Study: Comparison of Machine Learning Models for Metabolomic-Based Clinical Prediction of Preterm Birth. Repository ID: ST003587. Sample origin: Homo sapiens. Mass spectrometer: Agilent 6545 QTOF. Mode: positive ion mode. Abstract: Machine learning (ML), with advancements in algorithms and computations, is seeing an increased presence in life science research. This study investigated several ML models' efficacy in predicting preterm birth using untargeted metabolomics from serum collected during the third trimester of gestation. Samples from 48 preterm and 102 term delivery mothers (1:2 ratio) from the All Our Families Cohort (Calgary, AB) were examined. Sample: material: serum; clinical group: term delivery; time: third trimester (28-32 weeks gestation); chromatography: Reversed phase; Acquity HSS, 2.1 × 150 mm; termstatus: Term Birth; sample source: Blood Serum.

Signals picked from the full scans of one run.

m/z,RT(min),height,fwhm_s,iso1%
123.091,2.89,1.5e3,27,-
130.065,2.89,1.2e3,9,-
201.073,2.89,3.0e3,5,-
319.139,2.90,1.6e3,5,-
228.085,2.90,1.3e3,4,-
289.124,2.90,1.1e3,5,-
229.104,2.92,4.1e3,9,10
222.079,2.92,3.2e3,5,-
302.146,2.92,1.0e3,6,-
259.074,2.92,2.4e3,5,-
290.158,2.93,1.1e3,7,-
184.169,2.94,2.0e3,5,-
219.053,2.95,1.5e3,4,-
117.540,2.95,9.2e2,4,-
233.077,2.96,1.6e3,4,-
212.148,2.96,1.2e3,5,-
255.083,2.97,2.0e3,10,-
116.070,2.97,1.5e3,7,-
180.063,2.98,2.4e3,14,-
156.102,2.98,2.0e3,4,-
264.613,2.98,9.1e2,4,44
240.127,2.98,8.9e2,4,-
273.093,2.98,2.8e3,5,-
129.536,2.98,1.4e3,4,-
379.710,2.99,6.9e3,3,43
212.128,2.99,2.0e3,10,-
181.047,2.99,1.5e3,7,-
138.053,2.99,1.9e3,6,-
150.050,3.00,1.1e3,3,-
228.120,3.00,1.1e3,4,-
195.063,3.00,1.6e3,8,-
231.083,3.01,5.4e3,5,9
223.106,3.01,9.7e2,4,-
121.520,3.01,9.2e2,5,-
245.099,3.01,6.5e3,5,9
437.310,3.01,1.0e3,4,-
249.064,3.01,9.5e2,4,-
214.143,3.01,8.6e2,4,-
291.131,3.02,9.8e2,8,-
207.023,3.03,8.9e2,5,-
249.159,3.03,1.3e3,7,-
101.007,3.03,9.2e2,4,-
289.124,3.04,1.5e3,6,-
203.088,3.04,1.1e3,10,-
218.137,3.04,1.9e3,3,-
232.154,3.05,3.4e3,8,17
204.159,3.05,9.2e2,4,-
167.067,3.06,2.2e3,6,-
238.106,3.06,2.0e3,4,-
257.148,3.06,1.0e3,4,-
168.063,3.07,6.0e3,5,9
176.073,3.07,4.3e3,5,10
171.099,3.07,4.0e3,3,-
192.063,3.07,1.6e3,4,-
170.118,3.07,1.1e3,4,-
254.099,3.07,8.9e2,6,-
316.128,3.08,1.7e3,10,-
147.030,3.08,1.7e3,148,-
279.131,3.08,1.1e3,9,-
257.098,3.08,3.1e3,8,11
183.073,3.08,2.7e3,4,-
170.081,3.08,1.3e3,9,-
185.078,3.09,3.9e3,4,11
215.088,3.09,2.4e3,4,-
130.526,3.09,1.4e3,3,-
229.068,3.09,6.0e3,5,9
169.097,3.09,2.3e3,4,-
239.088,3.09,1.2e3,5,-
212.090,3.09,1.2e3,12,-
184.094,3.09,1.1e3,6,-
110.011,3.09,1.0e3,5,-
210.109,3.10,1.1e3,4,-
151.039,3.10,1.0e3,4,-
144.101,3.10,1.3e3,5,-
142.976,3.10,9.3e2,50,-
164.118,3.11,9.4e2,4,-
194.117,3.11,9.2e2,9,-
208.133,3.12,1.3e3,4,-
201.109,3.12,2.7e3,4,15
172.133,3.12,2.4e3,4,-
194.079,3.13,3.4e3,5,11
224.089,3.13,1.8e3,8,-
182.078,3.14,2.6e3,9,-
107.541,3.14,1.2e3,5,-
87.028,3.15,1.6e3,5,-
204.159,3.15,1.4e3,4,-
144.080,3.15,9.1e2,6,-
219.053,3.16,4.6e3,5,10
224.127,3.16,2.3e3,4,-
319.135,3.16,9.5e2,6,-
225.124,3.17,8.8e2,3,-
173.080,3.17,1.9e3,6,-
227.138,3.18,5.3e3,3,12
156.102,3.18,1.1e3,4,-
212.118,3.18,1.1e3,3,-
168.100,3.19,1.3e3,5,-
235.055,3.19,9.3e2,4,-
100.112,3.20,1.4e3,3,-
155.070,3.20,9.3e2,4,-
146.117,3.20,2.5e3,4,-
